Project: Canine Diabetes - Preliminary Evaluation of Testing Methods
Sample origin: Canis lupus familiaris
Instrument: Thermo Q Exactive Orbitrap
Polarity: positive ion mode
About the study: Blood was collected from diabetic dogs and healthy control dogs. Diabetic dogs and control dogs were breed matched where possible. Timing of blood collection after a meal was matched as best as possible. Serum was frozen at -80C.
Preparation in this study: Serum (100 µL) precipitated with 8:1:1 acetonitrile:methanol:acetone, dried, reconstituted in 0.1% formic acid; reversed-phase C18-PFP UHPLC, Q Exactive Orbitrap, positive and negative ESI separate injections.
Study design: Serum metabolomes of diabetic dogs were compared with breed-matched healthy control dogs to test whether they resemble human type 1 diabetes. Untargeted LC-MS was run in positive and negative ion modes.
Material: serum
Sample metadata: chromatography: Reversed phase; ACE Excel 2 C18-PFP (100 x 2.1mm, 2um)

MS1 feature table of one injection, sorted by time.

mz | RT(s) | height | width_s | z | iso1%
156.1016 | 483 | 3.5e5 | 2 | 1 | 9
204.0684 | 483 | 3.1e5 | 2 | 1 | 10
83.5168 | 483 | 2.0e5 | 4 | - | -
168.0727 | 483 | 1.6e5 | 2 | 2 | 21
90.5067 | 483 | 1.9e5 | 5 | - | -
149.0230 | 484 | 3.3e5 | 10 | 1 | 9
79.0178 | 485 | 4.2e5 | 2 | - | -
140.5517 | 485 | 2.1e5 | 2 | - | -
275.1381 | 485 | 2.7e5 | 2 | 1 | 20
269.1353 | 485 | 1.6e5 | 2 | - | -
249.4934 | 485 | 2.6e5 | 27 | - | -
160.0965 | 486 | 4.5e5 | 2 | 1 | 9
520.3322 | 486 | 2.7e5 | 2 | 1 | 25
74.0234 | 486 | 2.0e5 | 1 | - | -
146.0929 | 486 | 4.9e5 | 2 | 1 | 8
111.5406 | 486 | 7.6e5 | 3 | - | -
79.0178 | 486 | 5.4e5 | 4 | - | -
316.2111 | 486 | 1.7e5 | 2 | - | -
171.0914 | 487 | 5.8e5 | 2 | 1 | 13
169.0756 | 487 | 3.4e5 | 2 | 1 | 13
173.1070 | 487 | 2.9e5 | 2 | - | -
169.0519 | 487 | 2.5e5 | 2 | 2 | 21
95.0438 | 487 | 2.1e5 | 4 | - | -
268.1511 | 487 | 4.9e5 | 2 | 1 | 16
113.0354 | 487 | 2.4e5 | 3 | - | -
83.5168 | 487 | 2.1e5 | 1 | - | -
329.1559 | 487 | 2.0e5 | 4 | 1 | 17
85.0281 | 487 | 1.7e5 | 2 | - | -
89.5066 | 488 | 1.2e6 | 2 | - | -
373.1735 | 488 | 2.0e5 | 2 | 2 | 47
83.5167 | 488 | 1.8e5 | 1 | - | -
249.2426 | 488 | 4.0e5 | 30 | - | -
169.0855 | 489 | 2.5e5 | 5 | - | -
171.0053 | 489 | 1.5e5 | 200 | - | -
166.0860 | 489 | 2.5e5 | 2 | 1 | 10
82.0221 | 489 | 6.0e5 | 4 | - | -
79.0178 | 489 | 4.0e5 | 3 | - | -
89.5066 | 490 | 1.2e6 | 1 | - | -
77.9985 | 491 | 1.7e5 | 6 | - | -
199.9871 | 491 | 7.0e5 | 213 | 1 | 4
83.5168 | 491 | 2.4e5 | 3 | - | -
90.5068 | 491 | 2.0e5 | 3 | - | -
82.0221 | 492 | 5.8e5 | 3 | - | -
267.1195 | 492 | 2.3e5 | 2 | 1 | 15
564.3579 | 492 | 1.6e5 | 2 | 1 | 26
79.0178 | 492 | 4.0e5 | 2 | - | -
97.5144 | 492 | 3.3e5 | 141 | - | -
295.1502 | 493 | 1.9e5 | 2 | 1 | 16
211.0937 | 493 | 2.0e5 | 2 | - | -
188.1276 | 494 | 9.6e5 | 2 | 1 | 10
170.1172 | 494 | 9.1e5 | 2 | 1 | 10
269.1353 | 494 | 2.6e5 | 2 | 1 | 12
154.5674 | 494 | 2.0e5 | 2 | 2 | 25
196.0941 | 494 | 1.6e5 | 2 | - | -
132.1017 | 494 | 1.3e6 | 2 | 1 | 7
156.1016 | 494 | 1.2e6 | 2 | 1 | 9
86.0963 | 494 | 3.9e5 | 2 | 1 | 3
156.5649 | 494 | 3.3e5 | 2 | 2 | 12
210.1096 | 494 | 3.0e5 | 2 | - | -
148.0614 | 494 | 3.0e5 | 2 | - | -
147.0306 | 494 | 1.8e5 | 222 | - | -
253.0851 | 494 | 1.7e5 | 2 | - | -
168.0728 | 494 | 8.1e5 | 2 | 2 | 15
79.0178 | 494 | 3.9e5 | 1 | - | -
83.5168 | 494 | 2.2e5 | 4 | - | -
120.0555 | 494 | 2.1e5 | 2 | - | -
90.5066 | 495 | 1.7e5 | 1 | - | -
82.0221 | 495 | 5.7e5 | 3 | - | -
82.0221 | 496 | 5.8e5 | 2 | - | -
83.5168 | 496 | 2.3e5 | 3 | - | -
157.5439 | 496 | 8.9e5 | 2 | 2 | 14
137.0308 | 496 | 3.3e5 | 2 | - | -
90.5065 | 496 | 2.0e5 | 2 | - | -
146.0359 | 496 | 1.5e5 | 2 | - | -
79.0178 | 497 | 3.9e5 | 4 | - | -
77.9985 | 497 | 1.6e5 | 3 | - | -
317.1484 | 497 | 2.0e5 | 2 | 1 | 22
82.0220 | 498 | 5.5e5 | 2 | - | -
83.5168 | 499 | 2.3e5 | 2 | - | -
99.0138 | 499 | 3.2e5 | 73 | - | -
82.0220 | 499 | 5.2e5 | 1 | - | -
192.1014 | 499 | 2.1e5 | 2 | 1 | 12
77.9985 | 500 | 1.6e5 | 3 | - | -
271.1145 | 500 | 3.8e5 | 2 | 1 | 11
90.9766 | 500 | 3.5e5 | 1 | - | -
137.1322 | 501 | 2.0e5 | 4 | 1 | 13
102.0062 | 501 | 2.8e5 | 20 | - | -
82.0221 | 502 | 6.1e5 | 4 | - | -
234.1310 | 502 | 3.8e5 | 2 | 1 | 18
83.5168 | 502 | 2.2e5 | 2 | - | -
209.1143 | 502 | 3.6e5 | 4 | 1 | 9
180.0804 | 502 | 1.9e5 | 3 | 1 | 23
130.5088 | 503 | 1.8e5 | 51 | - | -
169.1219 | 503 | 1.8e5 | 7 | 1 | 14
150.1275 | 503 | 1.7e5 | 3 | - | -
77.9985 | 503 | 1.5e5 | 3 | - | -
79.0178 | 503 | 3.7e5 | 2 | - | -
168.1091 | 503 | 1.6e5 | 2 | 2 | 21
155.1063 | 503 | 1.6e5 | 22 | - | -
194.1148 | 504 | 1.2e6 | 11 | - | -
172.1328 | 504 | 7.1e5 | 12 | 1 | 11
295.1144 | 504 | 4.2e5 | 3 | 1 | 12
205.0967 | 505 | 1.3e6 | 3 | 1 | 13
79.0178 | 505 | 3.6e5 | 2 | - | -
273.1664 | 505 | 3.5e5 | 4 | 1 | 15
251.1846 | 505 | 2.7e5 | 4 | 1 | 14
178.0858 | 505 | 2.6e5 | 3 | 1 | 10
169.0757 | 505 | 5.7e5 | 2 | 1 | 12
83.5168 | 505 | 2.4e5 | 2 | - | -
271.1144 | 506 | 4.3e5 | 2 | 1 | 13
82.0220 | 506 | 5.6e5 | 2 | - | -
164.0736 | 507 | 9.1e5 | 2 | 1 | 11
79.0178 | 507 | 3.8e5 | 7 | - | -
184.0587 | 507 | 2.4e5 | 2 | - | -
90.5068 | 507 | 2.0e5 | 15 | - | -
285.0573 | 507 | 1.7e5 | 2 | - | -
130.0496 | 507 | 8.7e5 | 2 | 1 | 6
147.0471 | 507 | 6.9e5 | 2 | - | -
152.0376 | 507 | 5.5e5 | 2 | 2 | 15
118.0683 | 507 | 4.9e5 | 2 | 1 | 7
143.0323 | 507 | 4.3e5 | 2 | - | -
160.0787 | 507 | 3.7e5 | 2 | 1 | 10
188.0735 | 507 | 2.1e5 | 2 | - | -
151.0184 | 507 | 1.6e5 | 2 | - | -
83.5168 | 508 | 2.5e5 | 5 | - | -
77.9985 | 508 | 1.8e5 | 4 | - | -
91.5237 | 508 | 1.7e5 | 91 | - | -
82.0221 | 509 | 6.0e5 | 3 | - | -
317.1486 | 509 | 4.3e5 | 2 | 1 | 19
207.1586 | 509 | 2.9e5 | 6 | 1 | 11
229.1405 | 510 | 2.6e5 | 8 | 1 | 12
270.0787 | 510 | 7.3e5 | 2 | 1 | 14
459.2556 | 510 | 1.9e5 | 2 | 1 | 24
174.0910 | 510 | 1.8e5 | 3 | - | -
74.0234 | 510 | 1.6e5 | 2 | - | -
254.0445 | 510 | 1.5e5 | 2 | - | -
138.0127 | 511 | 1.3e6 | 2 | - | -
129.0075 | 511 | 8.4e5 | 2 | - | -
116.0341 | 511 | 7.1e5 | 2 | 1 | 5
132.0290 | 511 | 6.4e5 | 2 | 1 | 7
88.0393 | 511 | 5.6e5 | 2 | - | -
197.0076 | 511 | 4.9e5 | 2 | 2 | 13
170.0338 | 511 | 4.3e5 | 2 | 2 | 14
213.0177 | 511 | 3.1e5 | 2 | 1 | 8
256.0783 | 511 | 2.8e5 | 2 | 1 | 10
313.0697 | 511 | 2.7e5 | 2 | 1 | 13
228.9901 | 511 | 1.9e5 | 2 | - | -
257.0073 | 511 | 1.6e5 | 2 | - | -
150.0225 | 511 | 6.7e5 | 2 | 2 | 14
127.5259 | 511 | 5.1e5 | 2 | - | -
160.0237 | 511 | 5.0e5 | 2 | - | -
141.5319 | 511 | 2.1e5 | 2 | - | -
318.0487 | 511 | 2.0e5 | 2 | - | -
306.1902 | 511 | 1.5e5 | 2 | 1 | 21
283.1144 | 511 | 4.0e5 | 2 | 1 | 12
82.0221 | 512 | 5.6e5 | 2 | - | -
363.2367 | 512 | 1.6e5 | 2 | 1 | 21
83.5168 | 513 | 2.1e5 | 2 | - | -
148.0516 | 513 | 1.1e6 | 2 | - | -
157.0857 | 513 | 4.6e5 | 2 | 1 | 8
79.0178 | 513 | 3.7e5 | 2 | - | -
175.0960 | 513 | 2.1e5 | 2 | - | -
90.5067 | 513 | 1.9e5 | 2 | - | -
148.5533 | 514 | 1.7e5 | 2 | - | -
239.0575 | 514 | 1.2e6 | 2 | 1 | 12
95.0438 | 514 | 2.3e5 | 14 | - | -
83.5168 | 514 | 2.1e5 | 2 | - | -
168.5648 | 514 | 1.8e5 | 3 | 2 | 23
82.0221 | 515 | 6.5e5 | 5 | - | -
90.5067 | 515 | 1.9e5 | 1 | - | -
79.0178 | 515 | 3.3e5 | 2 | - | -
89.5067 | 516 | 1.2e6 | 1 | - | -
77.9986 | 516 | 1.7e5 | 2 | - | -
313.1613 | 516 | 1.6e5 | 3 | 1 | 9
83.5168 | 516 | 2.2e5 | 2 | - | -
77.9985 | 517 | 1.6e5 | 3 | - | -
138.0547 | 517 | 1.1e6 | 2 | 1 | 7
120.0443 | 517 | 8.4e5 | 2 | 1 | 6
102.0063 | 518 | 2.9e5 | 10 | - | -
363.2368 | 518 | 2.6e5 | 2 | 1 | 21
79.0178 | 519 | 3.5e5 | 1 | - | -
83.5169 | 519 | 2.3e5 | 2 | - | -
271.1146 | 519 | 4.6e5 | 2 | 1 | 14
77.9985 | 519 | 1.6e5 | 6 | - | -
79.0178 | 519 | 3.3e5 | 1 | - | -
194.0807 | 519 | 2.7e5 | 2 | - | -
182.1286 | 520 | 1.8e5 | 2 | - | -
82.5371 | 521 | 4.2e5 | 1 | - | -
329.1561 | 521 | 2.6e5 | 2 | 1 | 21
139.0517 | 521 | 9.2e5 | 2 | - | -
164.5583 | 521 | 3.3e5 | 2 | 2 | 11
283.1145 | 521 | 2.4e5 | 2 | - | -
79.0178 | 522 | 3.6e5 | 3 | - | -
90.5068 | 522 | 2.5e5 | 7 | - | -
109.0416 | 522 | 2.4e5 | 76 | - | -
363.2367 | 522 | 6.5e5 | 3 | 1 | 20
221.6087 | 522 | 3.2e5 | 3 | 2 | 19
90.5067 | 522 | 1.9e5 | 2 | - | -
83.5169 | 523 | 2.3e5 | 3 | - | -
95.0438 | 523 | 2.8e5 | 8 | - | -
102.0066 | 523 | 2.6e5 | 3 | - | -
73.5316 | 523 | 1.5e5 | 3 | - | -
201.0957 | 523 | 1.5e5 | 2 | 2 | 20
82.5371 | 523 | 4.1e5 | 10 | - | -
239.0575 | 523 | 3.4e5 | 2 | 1 | 13
169.0856 | 524 | 3.0e5 | 3 | 1 | 11
83.5168 | 524 | 2.6e5 | 2 | - | -
82.0220 | 524 | 6.4e5 | 1 | - | -
90.5066 | 525 | 1.9e5 | 1 | - | -
121.5566 | 525 | 2.4e5 | 3 | - | -
102.5323 | 526 | 6.8e5 | 295 | - | -
111.5367 | 526 | 5.1e5 | 226 | - | -
154.9899 | 526 | 5.0e5 | 274 | - | -
171.1010 | 526 | 2.7e5 | 4 | 1 | 12
142.0699 | 526 | 1.1e6 | 3 | - | -
89.0597 | 526 | 4.4e5 | 3 | - | -
79.0178 | 526 | 3.8e5 | 5 | - | -
130.5619 | 526 | 2.7e5 | 3 | - | -
164.5517 | 526 | 2.7e5 | 2 | 2 | 19
142.1224 | 526 | 2.2e5 | 3 | - | -
144.0385 | 526 | 2.1e5 | 4 | - | -
95.0438 | 526 | 2.7e5 | 3 | - | -
111.0802 | 526 | 2.0e5 | 3 | - | -
130.0860 | 526 | 1.9e5 | 3 | - | -
166.0860 | 526 | 1.7e5 | 2 | - | -
107.0701 | 526 | 1.3e6 | 3 | 1 | 5
208.0963 | 526 | 1.3e6 | 2 | 1 | 12
208.1902 | 526 | 3.0e5 | 4 | 1 | 16
316.2110 | 526 | 2.8e5 | 2 | 1 | 16
282.0099 | 527 | 1.7e5 | 3 | - | -
77.9985 | 527 | 1.6e5 | 2 | - | -
217.1215 | 528 | 1.8e5 | 2 | 2 | 19
89.5066 | 528 | 1.3e6 | 1 | - | -
82.0221 | 528 | 6.4e5 | 5 | - | -
90.5066 | 529 | 2.1e5 | 3 | - | -
329.1561 | 529 | 3.0e5 | 3 | 1 | 19
102.0063 | 530 | 3.0e5 | 7 | - | -
313.1614 | 530 | 1.5e5 | 3 | - | -
79.0178 | 530 | 3.2e5 | 5 | - | -
228.1124 | 530 | 2.3e5 | 2 | 1 | 15
89.5066 | 531 | 1.3e6 | 1 | - | -
83.5168 | 531 | 2.1e5 | 2 | - | -
202.1434 | 531 | 2.2e5 | 2 | 1 | 11
184.1329 | 531 | 1.7e5 | 2 | - | -
233.0914 | 532 | 1.2e6 | 2 | 1 | 13
179.0633 | 532 | 3.2e5 | 3 | 1 | 9
177.0492 | 532 | 2.6e5 | 2 | - | -
130.0648 | 532 | 1.6e5 | 2 | - | -
89.5066 | 532 | 1.3e6 | 2 | - | -
156.5361 | 532 | 2.0e5 | 2 | - | -
245.1377 | 533 | 3.0e5 | 2 | 1 | 14
95.0438 | 533 | 2.3e5 | 4 | - | -
283.0070 | 533 | 6.4e5 | 2 | 1 | 13
171.5645 | 533 | 1.8e5 | 2 | - | -
73.5316 | 533 | 1.6e5 | 1 | - | -
83.5169 | 533 | 2.3e5 | 4 | - | -
370.0524 | 533 | 3.6e5 | 4 | - | -
238.1066 | 534 | 1.6e5 | 2 | - | -
329.0257 | 534 | 3.7e5 | 4 | 1 | 18
341.1562 | 535 | 1.5e5 | 5 | 1 | 20
77.9985 | 535 | 1.5e5 | 7 | - | -
217.1065 | 535 | 6.6e5 | 3 | 1 | 8
79.0178 | 535 | 2.8e5 | 2 | - | -
234.1329 | 535 | 1.8e5 | 3 | - | -
271.1145 | 535 | 5.2e5 | 2 | 1 | 12
363.2367 | 535 | 1.8e5 | 2 | 1 | 25
83.5168 | 535 | 2.3e5 | 1 | - | -
99.0138 | 536 | 2.6e5 | 7 | - | -
253.1767 | 536 | 2.2e5 | 2 | 1 | 13
73.5316 | 536 | 1.6e5 | 2 | - | -
82.5371 | 536 | 4.3e5 | 9 | - | -
309.2263 | 536 | 2.6e5 | 4 | - | -
83.5168 | 536 | 2.5e5 | 2 | - | -
89.5066 | 537 | 1.3e6 | 2 | - | -
95.0438 | 537 | 2.5e5 | 7 | - | -
365.1197 | 537 | 1.9e5 | 2 | 1 | 17
82.0221 | 537 | 6.5e5 | 5 | - | -
331.2081 | 537 | 2.6e5 | 5 | - | -
153.0543 | 538 | 3.7e5 | 6 | 1 | 11
129.1272 | 538 | 1.9e5 | 5 | - | -
285.1302 | 538 | 1.6e5 | 3 | 1 | 14
260.1850 | 538 | 6.2e5 | 2 | 1 | 13
102.0063 | 538 | 3.0e5 | 22 | - | -
79.0178 | 538 | 2.9e5 | 1 | - | -
88.0757 | 538 | 2.5e5 | 90 | - | -
83.5169 | 539 | 2.2e5 | 1 | - | -
79.0178 | 539 | 3.0e5 | 2 | - | -
244.1074 | 539 | 1.7e5 | 2 | - | -
139.0176 | 540 | 8.0e5 | 227 | - | -
363.2367 | 540 | 2.6e5 | 4 | 1 | 20
82.0221 | 541 | 6.5e5 | 5 | - | -
221.6087 | 541 | 4.0e5 | 5 | 2 | 23
83.5169 | 541 | 2.2e5 | 3 | - | -
77.9985 | 541 | 1.6e5 | 6 | - | -
207.1587 | 541 | 4.7e5 | 2 | 1 | 12
229.1406 | 541 | 2.9e5 | 3 | 1 | 12
73.5316 | 541 | 1.6e5 | 3 | - | -
82.5371 | 541 | 4.1e5 | 14 | - | -
224.1850 | 541 | 2.4e5 | 2 | 1 | 10
329.1562 | 542 | 2.7e5 | 2 | 1 | 14
102.0625 | 542 | 2.3e5 | 3 | - | -
95.0438 | 543 | 2.6e5 | 3 | - | -
380.2634 | 543 | 1.9e5 | 2 | 1 | 18
178.0859 | 543 | 1.1e6 | 3 | 1 | 11
345.2263 | 543 | 3.0e5 | 2 | - | -
83.5169 | 543 | 2.5e5 | 5 | - | -
132.0806 | 544 | 3.5e5 | 2 | 1 | 9
73.5316 | 544 | 1.6e5 | 1 | - | -
202.1222 | 544 | 4.3e5 | 3 | 1 | 17
79.0178 | 544 | 2.7e5 | 2 | - | -
82.0221 | 545 | 6.0e5 | 2 | - | -
363.2367 | 546 | 1.8e5 | 2 | 1 | 19
79.0178 | 546 | 2.8e5 | 3 | - | -
82.0220 | 546 | 6.2e5 | 1 | - | -
82.0221 | 547 | 6.5e5 | 1 | - | -
73.5316 | 547 | 2.1e5 | 2 | - | -
83.5168 | 548 | 2.4e5 | 3 | - | -
88.0756 | 548 | 2.5e5 | 2 | - | -
82.0220 | 549 | 6.7e5 | 2 | - | -
99.0138 | 549 | 2.8e5 | 54 | - | -
95.0438 | 549 | 2.7e5 | 10 | - | -
329.1562 | 549 | 2.3e5 | 3 | 1 | 16
233.0914 | 549 | 4.5e5 | 2 | 1 | 12
79.0178 | 549 | 3.0e5 | 4 | - | -
177.1270 | 551 | 2.2e5 | 3 | 1 | 18
77.9985 | 551 | 1.6e5 | 6 | - | -
83.5168 | 551 | 2.2e5 | 1 | - | -
265.0813 | 551 | 1.8e5 | 2 | 1 | 13
199.1303 | 551 | 1.6e5 | 3 | - | -
208.1303 | 551 | 2.0e5 | 13 | - | -
184.0572 | 551 | 2.0e5 | 2 | 2 | 20
89.5066 | 552 | 1.3e6 | 1 | - | -
82.0221 | 553 | 5.8e5 | 1 | - | -
186.1485 | 553 | 1.8e5 | 10 | - | -
73.5316 | 553 | 1.7e5 | 4 | - | -
89.5066 | 553 | 1.3e6 | 2 | - | -
171.1012 | 553 | 6.7e5 | 2 | 1 | 11
189.1117 | 553 | 4.0e5 | 2 | 1 | 11
175.5727 | 553 | 3.5e5 | 2 | 2 | 18
611.1960 | 553 | 3.4e5 | 2 | 1 | 35
366.1013 | 553 | 1.6e5 | 2 | 2 | 31
83.5169 | 554 | 2.3e5 | 3 | - | -
269.1355 | 554 | 1.5e5 | 9 | - | -
163.5439 | 554 | 1.0e6 | 2 | 2 | 14
82.0221 | 554 | 6.0e5 | 2 | - | -
242.0475 | 554 | 9.7e5 | 4 | 1 | 12
144.0805 | 554 | 2.7e5 | 4 | - | -
82.5371 | 555 | 3.4e5 | 1 | - | -
321.0207 | 555 | 3.1e5 | 4 | 1 | 15
90.5068 | 555 | 2.5e5 | 26 | - | -
83.5169 | 556 | 2.1e5 | 2 | - | -
79.0178 | 556 | 2.9e5 | 4 | - | -
95.0437 | 556 | 2.3e5 | 1 | - | -
82.0221 | 557 | 6.3e5 | 2 | - | -
279.1195 | 557 | 2.8e5 | 3 | 1 | 13
79.0178 | 557 | 2.9e5 | 1 | - | -
90.5067 | 558 | 2.6e5 | 2 | - | -
82.5371 | 558 | 3.5e5 | 3 | - | -
102.0067 | 558 | 3.1e5 | 7 | - | -
73.5316 | 558 | 1.6e5 | 2 | - | -
79.0178 | 559 | 2.8e5 | 2 | - | -
83.5168 | 559 | 2.4e5 | 7 | - | -
82.0220 | 559 | 6.3e5 | 2 | - | -
183.0777 | 559 | 1.1e6 | 2 | 1 | 6
84.0637 | 560 | 3.1e5 | 12 | - | -
95.0438 | 560 | 2.4e5 | 4 | - | -
101.0599 | 561 | 1.3e6 | 4 | - | -
208.1538 | 561 | 9.2e5 | 3 | 1 | 10
131.1065 | 561 | 4.8e5 | 7 | 1 | 10
156.0672 | 561 | 2.6e5 | 3 | - | -
73.0647 | 561 | 2.1e5 | 4 | - | -
130.0496 | 561 | 3.4e5 | 2 | 1 | 5
79.0178 | 561 | 3.0e5 | 3 | - | -
236.1848 | 561 | 2.3e5 | 4 | - | -
161.0629 | 561 | 2.3e5 | 2 | - | -
132.0839 | 561 | 1.9e5 | 2 | - | -
150.0402 | 561 | 1.9e5 | 2 | 2 | 16
82.0221 | 561 | 6.3e5 | 2 | - | -
170.0464 | 561 | 4.0e5 | 2 | - | -
178.0893 | 561 | 3.3e5 | 2 | 1 | 8
149.5332 | 561 | 2.6e5 | 2 | - | -
220.1358 | 561 | 1.0e6 | 2 | 1 | 10
90.5067 | 561 | 2.5e5 | 3 | - | -
159.0648 | 561 | 2.5e5 | 2 | - | -
203.1094 | 561 | 1.8e5 | 2 | - | -
82.0221 | 563 | 6.3e5 | 2 | - | -
82.5371 | 563 | 3.7e5 | 6 | - | -
185.0230 | 563 | 4.0e5 | 163 | - | -
251.1248 | 563 | 1.8e5 | 3 | 1 | 18
345.2029 | 563 | 1.6e5 | 2 | 1 | 19
95.0437 | 564 | 2.3e5 | 3 | - | -
73.5316 | 564 | 1.5e5 | 2 | - | -
251.1610 | 564 | 2.5e5 | 2 | 1 | 13
79.0178 | 564 | 2.7e5 | 3 | - | -
102.0066 | 564 | 3.1e5 | 3 | - | -
90.5067 | 565 | 3.0e5 | 3 | - | -
82.5371 | 566 | 3.6e5 | 2 | - | -
90.5066 | 566 | 2.5e5 | 1 | - | -
267.1196 | 566 | 2.4e5 | 3 | 1 | 19
95.0438 | 566 | 2.3e5 | 2 | - | -
